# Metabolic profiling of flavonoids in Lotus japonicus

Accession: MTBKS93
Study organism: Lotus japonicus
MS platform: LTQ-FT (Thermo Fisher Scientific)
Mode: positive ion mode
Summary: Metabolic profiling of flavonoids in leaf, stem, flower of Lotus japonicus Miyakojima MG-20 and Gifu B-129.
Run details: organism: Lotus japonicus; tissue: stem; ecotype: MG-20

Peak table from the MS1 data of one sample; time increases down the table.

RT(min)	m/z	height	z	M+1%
39.23	587.2379	8.8e3	-	-
39.25	1063.1651	2.7e4	1	64
39.25	799.0800	2.6e4	1	32
39.25	807.0742	2.5e4	1	35
39.25	309.9976	2.4e4	-	-
39.25	243.5423	1.1e4	2	20
39.25	811.0692	9.3e3	-	-
39.25	1284.5525	8.6e3	1	73
39.26	1118.7210	1.1e4	-	-
39.28	333.6489	2.2e4	2	30
39.28	334.1499	8.3e3	-	-
39.30	235.1803	2.7e4	-	-
39.30	333.6491	2.1e4	2	32
39.30	333.6510	1.7e4	2	39
39.30	249.2059	1.5e4	-	-
39.30	767.1425	1.3e4	1	39
39.30	721.2159	1.0e4	-	-
39.31	333.6459	1.1e4	2	60
39.33	551.1029	2.1e4	1	27
39.33	729.2107	1.0e4	-	-
39.33	817.9881	9.6e3	-	-
39.34	599.0706	3.8e4	1	32
39.34	578.1501	2.5e4	1	24
39.34	583.1055	2.4e4	1	28
39.34	615.0431	2.0e4	1	33
39.34	485.1991	1.3e4	-	-
39.34	440.0682	1.3e4	2	56
39.34	720.1258	1.3e4	2	52
39.34	304.6407	1.2e4	2	36
39.36	384.0055	1.6e4	-	-
39.36	623.0372	1.5e4	1	21
39.36	895.1004	1.4e4	1	55
39.36	303.0474	9.6e3	-	-
39.36	605.0878	9.1e3	-	-
39.38	308.0005	2.4e4	-	-
39.38	540.9467	1.1e4	-	-
39.39	897.2801	1.5e4	1	37
39.39	417.0380	1.1e4	-	-
39.41	536.2634	3.6e4	1	23
39.41	1094.3702	1.0e4	1	47
